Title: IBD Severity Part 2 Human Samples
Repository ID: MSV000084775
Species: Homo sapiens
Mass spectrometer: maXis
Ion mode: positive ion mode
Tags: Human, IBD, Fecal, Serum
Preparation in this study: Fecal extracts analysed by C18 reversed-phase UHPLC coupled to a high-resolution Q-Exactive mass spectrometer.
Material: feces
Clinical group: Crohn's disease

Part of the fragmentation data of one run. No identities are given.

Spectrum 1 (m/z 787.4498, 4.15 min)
133.0877/100;
134.0889/22;
177.1114/65;
221.1377/17;
239.1516/22;
305.1003/19;
327.2007/26;
371.2261/31;
375.1996/15;
415.2549/25;
447.2262/22;
463.2565/17;
622.0293/20;
640.8842/17;
765.4205/16;
766.7486/16;
776.4384/18;
784.4188/42;
784.9247/45;
785.3819/34;
785.4205/57

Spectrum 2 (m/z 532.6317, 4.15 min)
89.0599/41;
126.0911/17;
133.0859/30;
137.0596/15;
144.0776/13;
166.0874/22;
180.1050/16;
198.0891/11;
199.1003/17;
251.0802/12;
259.1164/17;
309.1632/24;
330.9122/12;
349.1844/14;
393.2088/15;
413.3197/15;
437.2556/13;
450.1140/11;
461.0507/11;
481.2650/33;
502.9836/11;
515.9290/19;
523.5960/10;
525.2789/19;
530.2180/10;
530.2589/18;
530.6057/100;
530.9449/32

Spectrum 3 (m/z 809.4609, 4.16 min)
89.0598/55;
133.0855/47;
180.1037/45;
283.1812/47;
517.1935/34;
551.3079/28;
598.7183/27;
613.3377/27;
621.9463/32;
638.9326/33;
762.8710/32;
763.6109/27;
774.3284/29;
806.4235/73;
806.9695/100;
807.4347/48

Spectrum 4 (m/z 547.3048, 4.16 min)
89.0613/34;
144.0785/26;
150.0577/15;
168.1036/18;
177.1131/23;
180.1035/18;
301.1545/14;
318.1729/15;
327.1742/35;
344.1176/20;
366.1825/14;
393.2107/31;
416.7059/14;
421.1879/17;
437.2303/23;
440.4949/16;
456.1594/13;
474.5726/14;
475.2619/14;
481.2637/46;
503.2686/24;
508.5869/16;
520.2416/18;
523.2622/16;
526.2950/17;
535.9228/14;
545.2791/100;
545.6260/67

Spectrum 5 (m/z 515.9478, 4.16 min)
89.0598/78;
133.0867/100;
137.0587/25;
145.0833/30;
155.0698/23;
166.0891/32;
177.1171/24;
181.0497/30;
225.1219/38;
287.1424/32;
302.1576/23;
305.1689/20;
349.1876/37;
388.2169/21;
393.2122/25;
424.2311/20;
437.0839/20;
437.2338/57;
452.1570/22;
481.2598/91;
513.1887/20;
513.3087/25;
514.2493/31

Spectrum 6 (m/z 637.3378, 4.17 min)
343.1658/36;
344.1740/100;
345.1747/28;
346.1779/3;
469.2551/22;
470.2566/7;
512.2425/18;
513.2401/4

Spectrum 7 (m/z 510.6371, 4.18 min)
87.0447/25;
89.0600/48;
91.0461/9;
95.0498/10;
113.0568/9;
133.0868/100;
134.0877/22;
155.0715/27;
175.0964/10;
177.1126/37;
189.1280/6;
199.0930/7;
217.1048/5;
221.1374/9;
225.1094/9;
239.1473/13;
258.1041/6;
261.1347/6;
282.1269/6;
305.1922/7;
349.1794/14;
368.1447/6;
371.7401/6;
393.2069/7;
413.2106/7;
415.2560/10;
459.2895/6;
508.2907/6

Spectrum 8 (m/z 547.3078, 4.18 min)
87.0416/20;
89.0612/90;
111.0437/22;
126.0921/26;
133.0849/57;
136.0689/24;
177.1134/59;
180.1010/20;
189.0896/20;
261.1313/28;
294.1976/28;
305.1542/36;
327.1754/24;
349.1847/37;
350.1931/20;
393.2122/29;
406.1250/22;
420.1712/25;
437.2371/36;
481.2642/29;
521.2637/26;
525.2934/60;
526.2943/31;
543.1161/21;
545.2454/28;
545.2905/95;
545.3496/23;
545.6180/100

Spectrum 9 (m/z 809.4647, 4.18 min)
89.0608/34;
131.0682/25;
133.0846/100;
177.1116/49;
213.1243/27;
419.2260/26;
459.2811/44;
535.9376/24;
547.3489/25;
551.3062/31;
644.0263/28;
776.9316/29;
788.4194/28;
806.4429/92;
806.9373/27

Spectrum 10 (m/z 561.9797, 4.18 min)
89.0586/30;
131.0726/15;
133.0869/16;
177.1132/28;
180.1005/13;
253.1119/13;
262.0944/18;
271.2105/12;
287.1522/15;
319.1942/13;
407.2092/18;
437.2378/24;
439.1254/14;
444.0465/15;
470.2312/12;
481.2617/25;
506.6147/12;
519.2180/13;
523.1422/12;
525.3010/18;
531.2839/16;
543.2635/30;
545.5802/13;
559.1558/15;
559.2720/18;
559.3231/28;
559.9626/100;
560.3009/100

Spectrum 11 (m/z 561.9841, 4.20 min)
87.0480/13;
89.0617/19;
133.0863/52;
144.0791/16;
166.0884/16;
177.1111/31;
180.1057/17;
261.1348/17;
262.0807/14;
288.9210/15;
433.0198/13;
481.2700/27;
517.9428/19;
525.2796/32;
531.9003/13;
553.2795/13;
559.1919/14;
559.8577/15;
559.9603/100;
560.1721/13;
560.2966/53

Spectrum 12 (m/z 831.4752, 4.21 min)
133.0877/100;
177.1150/71;
274.0826/41;
327.2029/35;
393.2100/33;
525.8513/29;
809.4658/30;
820.9611/36;
828.3298/58;
828.4359/52;
828.4911/93;
828.9464/84

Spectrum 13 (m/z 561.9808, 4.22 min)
87.0434/9;
89.0601/20;
133.0873/18;
139.0347/5;
177.1143/6;
180.1037/9;
199.1260/6;
288.9244/9;
305.1574/13;
318.1596/5;
349.1872/8;
391.0968/7;
393.2089/9;
409.3263/5;
415.1906/5;
434.2007/6;
437.2413/13;
458.0833/5;
481.2688/17;
525.2887/10;
543.2668/5;
549.2729/5;
559.2344/5;
559.2947/9;
559.6301/6;
559.9612/100;
560.2267/6;
560.2966/61

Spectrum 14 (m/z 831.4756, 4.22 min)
89.0614/50;
119.0541/34;
133.0855/100;
168.1028/34;
177.1107/56;
281.0957/27;
371.2084/35;
415.2567/40;
463.2429/38;
493.0249/30;
763.5856/28;
820.4800/48;
828.2706/33;
828.4446/58;
828.9467/72;
829.3577/51;
829.4854/42;
829.9592/46

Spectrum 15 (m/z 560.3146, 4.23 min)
87.0441/19;
89.0595/53;
95.0498/26;
133.0856/100;
166.0907/35;
168.1003/23;
177.1128/42;
181.1036/19;
216.9294/21;
217.1068/29;
261.1321/26;
349.1796/28;
365.2144/21;
393.2133/82;
394.2123/18;
437.2368/23;
470.2913/21;
481.2654/26;
482.2470/21;
523.2570/19;
525.2939/43;
547.2776/21;
557.1592/20

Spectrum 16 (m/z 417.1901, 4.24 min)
107.0491/100;
108.0551/7;
130.0656/37;
144.0803/6;
146.0611/23;
147.0636/4;
180.1033/9;
188.0713/100;
189.0742/5;
200.0690/7;
225.0993/3;
233.1155/12;
234.0921/15;
235.0963/7;
236.1087/6;
248.1089/7;
249.1055/3;
294.1149/21;
295.1132/6

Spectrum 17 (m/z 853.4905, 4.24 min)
89.0592/48;
133.0861/100;
139.0456/27;
177.1141/56;
221.1376/35;
226.9507/28;
378.0161/27;
415.2713/37;
663.4265/31;
850.4523/52;
850.9888/39

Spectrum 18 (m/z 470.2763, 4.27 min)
83.0873/8;
110.0750/4;
123.0436/3;
126.0891/6;
161.0613/3;
166.0865/16;
180.1011/16;
181.1068/3;
194.0823/5;
271.1488/5;
272.1582/4;
285.1610/6;
286.1721/3;
303.1607/3;
315.1419/4;
344.1731/8;
345.1806/100;
346.1831/23;
347.1376/4;
347.1941/5;
435.1032/5;
468.2460/3

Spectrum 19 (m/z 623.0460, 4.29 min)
331.9540/11;
351.9632/5;
353.9553/6;
393.9712/16;
395.9646/4;
413.9776/12;
415.9704/16;
455.9868/18;
457.9810/7;
475.9902/19;
477.9911/36;
478.9874/4;
540.0062/100;
541.0074/14;
558.0155/28;
559.0186/4;
620.6662/4

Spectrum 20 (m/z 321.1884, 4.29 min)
83.0855/13;
96.0803/4;
107.0734/5;
108.0812/96;
109.0856/9;
122.0952/5;
126.0912/18;
134.0945/12;
136.0769/63;
137.0793/4;
150.0918/100;
151.0948/10;
166.0879/4;
168.1020/45;
178.0890/7;
179.0871/7;
188.0733/4;
196.0948/11;
233.1668/8;
277.1564/5

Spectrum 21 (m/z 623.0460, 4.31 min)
125.9912/5;
289.9430/5;
331.9538/9;
351.9611/9;
393.9702/17;
395.9644/4;
413.9768/7;
415.9730/13;
455.9880/14;
457.9840/4;
475.9910/17;
477.9888/35;
478.9899/4;
540.0068/100;
541.0075/10;
558.0168/27;
620.6691/4

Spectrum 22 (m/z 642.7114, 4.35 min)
89.0612/43;
133.0858/100;
134.0898/30;
210.1137/45;
293.1867/32;
394.0556/30;
502.2534/81;
503.2564/36;
544.2028/38;
554.3129/35;
575.2215/39;
591.3224/40;
602.0346/44;
639.2139/32;
640.0938/30;
640.1744/37;
640.3401/32;
640.3837/49

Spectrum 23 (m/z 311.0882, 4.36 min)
80.0499/4;
92.0495/40;
93.0536/4;
108.0447/72;
109.0476/4;
110.0604/4;
124.0488/5;
125.0571/3;
127.0501/4;
141.0538/12;
154.0617/15;
155.0683/5;
156.0114/20;
156.0769/100;
157.0783/5;
173.0586/14;
218.0224/6;
230.0788/6;
245.1038/7

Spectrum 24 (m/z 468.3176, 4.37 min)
110.0706/12;
124.0770/13;
126.0918/5;
133.1079/4;
156.0770/9;
168.0688/5;
180.1026/100;
215.0886/5;
300.1802/7;
303.1788/6;
315.0576/4;
347.1605/15;
348.1641/4;
385.0333/6;
422.3002/8;
466.1826/6

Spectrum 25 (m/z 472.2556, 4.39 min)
124.0770/4;
150.0529/3;
168.0663/6;
180.1016/100;
181.1065/16;
246.1111/3;
247.0833/4;
303.1709/12;
304.1742/4;
332.1369/3;
345.1398/4;
347.1628/17;
348.1646/5

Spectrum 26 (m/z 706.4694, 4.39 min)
181.1056/71;
354.0685/56;
462.2014/49;
553.1593/51;
637.3420/57;
644.0103/100;
645.0194/62;
669.2354/51

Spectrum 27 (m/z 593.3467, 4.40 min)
343.1652/55;
344.1728/100;
345.1765/23;
468.2492/21;
469.2549/19;
470.2624/6

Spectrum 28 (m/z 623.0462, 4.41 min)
289.9467/5;
331.9525/5;
343.1652/6;
344.1745/25;
345.1754/6;
351.9608/6;
393.9716/13;
413.9763/9;
415.9707/14;
455.9870/15;
466.2337/10;
468.2485/70;
469.2536/22;
475.9916/12;
476.9934/6;
477.9885/31;
478.9936/6;
540.0068/100;
541.0108/14;
558.0160/31;
593.3328/61;
594.3349/19

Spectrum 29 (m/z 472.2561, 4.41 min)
124.0759/9;
139.0392/4;
168.0661/5;
168.1009/5;
180.1021/100;
181.1043/13;
303.1662/4;
347.1594/25;
348.1599/6

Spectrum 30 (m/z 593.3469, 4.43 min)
343.1656/61;
344.1728/100;
345.1793/60;
346.1830/9;
468.2489/18;
469.2566/20;
470.2646/94;
471.2680/23;
591.3179/4

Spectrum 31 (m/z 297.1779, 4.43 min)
83.0865/60;
84.9601/12;
96.0828/11;
124.0762/34;
125.0846/9;
126.0914/80;
160.0761/9;
163.0671/10;
166.0863/100;
167.0914/14;
178.0855/11;
180.1024/19;
201.0396/8;
214.9160/10;
232.9252/12;
236.0564/9;
240.0463/9;
241.0927/10;
248.0134/9;
250.9352/19;
267.1669/10;
271.1440/15;
272.1526/21;
285.1595/92;
286.1602/9;
287.1640/9

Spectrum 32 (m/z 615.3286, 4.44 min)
148.0734/15;
158.0938/4;
180.1044/5;
190.0836/11;
202.0840/45;
203.0883/5;
281.1612/11;
313.1487/8;
315.1674/27;
316.1721/6;
323.1718/4;
327.1671/31;
328.1678/5;
345.1766/7;
365.1461/6;
366.1517/9;
367.1624/22;
401.1377/6;
448.2575/8;
470.2678/12;
471.2666/5;
490.2281/10;
492.2469/100;
493.2527/21;
508.2098/8;
573.3348/7;
595.3505/15;
596.3500/7

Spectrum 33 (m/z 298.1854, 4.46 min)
83.0860/75;
84.0885/17;
122.0953/8;
124.0770/14;
125.0821/7;
126.0908/100;
127.0954/6;
140.9165/6;
150.0921/8;
152.0693/21;
160.0644/6;
160.0811/9;
166.0864/58;
167.0933/6;
178.0872/16;
179.0887/6;
180.1020/28;
184.0831/8;
191.0662/7;
211.1261/7;
213.1407/10;
225.1405/7;
257.1265/7;
271.1495/18;
272.1487/19;
273.1572/12;
285.1584/60;
286.1629/9

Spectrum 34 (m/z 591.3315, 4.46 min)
343.1658/3;
344.1729/7;
345.1815/44;
346.1843/4;
470.2654/100;
471.2683/9

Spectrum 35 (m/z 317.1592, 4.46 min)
83.0861/96;
126.0914/100;
134.0988/14;
206.0504/32;
218.0473/10;
224.0593/15;
242.0685/18;
243.0759/13;
254.0697/30;
255.1117/24;
269.1410/9

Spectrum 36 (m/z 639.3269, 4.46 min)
121.0306/6;
168.1041/6;
212.0697/6;
293.1536/6;
293.1867/6;
345.1549/18;
389.1472/40;
390.1529/14;
470.2461/28;
508.2095/12;
512.2101/6;
514.2325/100;
515.2313/21;
516.2358/12;
526.2184/9;
530.8116/6;
559.1531/7;
586.1892/6;
595.3517/17;
617.3313/8;
619.3265/6;
636.2746/14;
637.2973/14

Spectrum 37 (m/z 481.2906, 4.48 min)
119.0859/42;
145.1018/41;
157.1014/41;
159.1185/38;
161.1322/57;
171.1185/59;
173.1330/48;
185.1323/46;
187.1496/66;
197.1298/41;
227.1440/44;
243.1373/79;
245.1553/39;
273.1832/35;
297.2232/55;
303.1595/43;
309.1863/35;
315.2342/100;
316.2337/36;
327.1949/65;
339.2311/36;
345.2062/42;
351.1953/42;
357.2426/39;
367.2282/42;
369.2064/40;
375.2522/41;
385.2374/46

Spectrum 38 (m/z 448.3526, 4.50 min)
100.0758/3;
128.0708/31;
140.1068/3;
161.1329/5;
255.2115/4;
273.2216/5;
430.3318/100;
431.3355/32;
432.3376/4

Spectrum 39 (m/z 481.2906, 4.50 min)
145.1021/66;
157.1016/36;
159.1179/47;
161.1339/51;
171.1181/54;
173.1325/61;
185.1332/36;
187.1487/73;
213.1275/37;
225.1309/36;
227.1425/58;
233.1528/39;
241.1592/52;
243.1386/80;
255.1744/39;
273.1813/40;
281.1893/40;
291.1747/37;
297.2238/51;
309.1855/80;
315.2331/100;
325.2140/36;
327.1930/44;
339.2295/57;
345.2089/48;
367.2268/50;
375.2511/67;
385.2364/44

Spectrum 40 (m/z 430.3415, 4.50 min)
82.0678/5;
100.0769/13;
107.0867/6;
110.0596/5;
121.0988/4;
128.0703/100;
129.0738/9;
140.1071/6;
147.1164/5;
149.1324/3;
156.1030/6;
159.1170/6;
161.1315/25;
162.1374/6;
244.1096/4;
255.2115/13;
257.1569/3;
273.2210/13;
274.2242/5;
412.3207/5

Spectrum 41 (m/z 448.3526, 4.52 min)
100.0772/4;
128.0708/40;
129.0746/4;
156.1042/4;
161.1325/12;
255.2112/5;
273.2215/7;
430.3314/100;
431.3358/36;
432.3384/5

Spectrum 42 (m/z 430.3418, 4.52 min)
81.0340/10;
84.0817/10;
100.0742/15;
128.0714/100;
151.0761/11;
156.1007/15;
165.0207/11;
175.1448/9;
180.1076/8;
188.0689/10;
215.1809/11;
254.0720/12;
257.1046/11;
273.2167/10;
303.1314/11;
305.8864/8;
315.1149/8;
335.1541/8;
361.1490/10;
414.3350/14

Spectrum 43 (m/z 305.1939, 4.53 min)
120.0812/30;
121.0874/21;
122.0924/3;
138.0904/3;
162.0914/5;
180.1024/100;
181.1052/12

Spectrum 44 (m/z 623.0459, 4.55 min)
289.9442/6;
331.9530/8;
351.9592/9;
393.9716/16;
395.9671/6;
413.9766/11;
415.9727/12;
455.9865/15;
457.9849/6;
475.9911/18;
477.9899/44;
478.9817/5;
540.0063/100;
541.0064/15;
558.0170/31

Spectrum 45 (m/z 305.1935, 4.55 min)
107.0728/4;
120.0802/19;
121.0886/13;
162.0936/10;
180.1021/100;
181.1038/10

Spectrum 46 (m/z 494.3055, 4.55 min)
116.0739/4;
125.1017/4;
128.0738/4;
180.1017/6;
312.0957/3;
315.1711/5;
365.0736/3;
396.3279/41;
397.3336/11;
414.2543/4;
414.3374/100;
415.3413/27;
416.3444/10;
429.2417/3

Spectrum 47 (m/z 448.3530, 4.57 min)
100.0762/5;
110.0710/5;
121.0639/5;
128.0710/15;
161.1304/5;
180.1023/6;
255.2102/8;
273.2188/6;
341.1405/3;
359.1537/3;
377.1676/6;
423.1663/5;
428.3166/10;
429.3155/5;
430.3326/100;
431.3362/25;
432.3291/6

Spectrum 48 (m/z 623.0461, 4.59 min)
125.9934/5;
289.9435/7;
331.9523/7;
351.9599/9;
353.9569/5;
393.9694/18;
413.9803/13;
415.9733/12;
455.9878/18;
457.9838/5;
475.9949/22;
477.9883/37;
478.9922/5;
540.0070/100;
541.0081/13;
558.0170/35

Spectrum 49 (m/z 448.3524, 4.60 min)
100.0764/5;
119.0846/3;
128.0713/17;
131.0832/4;
133.1046/6;
145.1024/6;
157.1014/4;
159.1170/6;
161.1324/5;
180.1018/5;
185.1351/3;
199.1483/8;
201.1643/5;
213.1634/7;
227.1422/7;
255.2123/6;
259.1707/4;
273.2226/7;
353.2529/9;
365.2842/14;
366.2888/5;
375.2693/4;
378.1716/4;
388.2866/9;
405.1527/3;
411.2890/5;
430.3318/100;
431.3363/27

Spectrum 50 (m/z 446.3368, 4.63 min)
99.9865/4;
128.0702/14;
140.1120/4;
142.0481/4;
145.1020/6;
147.1158/5;
160.9224/5;
161.1303/4;
173.1337/5;
180.1022/5;
216.0391/4;
247.1553/4;
255.2119/5;
273.2234/12;
335.0319/4;
401.1291/4;
428.3162/25;
429.3245/11;
430.3331/100;
431.3321/29;
444.3008/4

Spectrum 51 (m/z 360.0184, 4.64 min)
83.0851/9;
126.0924/17;
134.0982/27;
135.0984/6;
139.0384/6;
176.1071/33;
194.1209/20;
218.1193/24;
230.0672/5;
236.1273/100;
237.1315/18;
269.1352/5;
274.9360/4;
345.1817/7
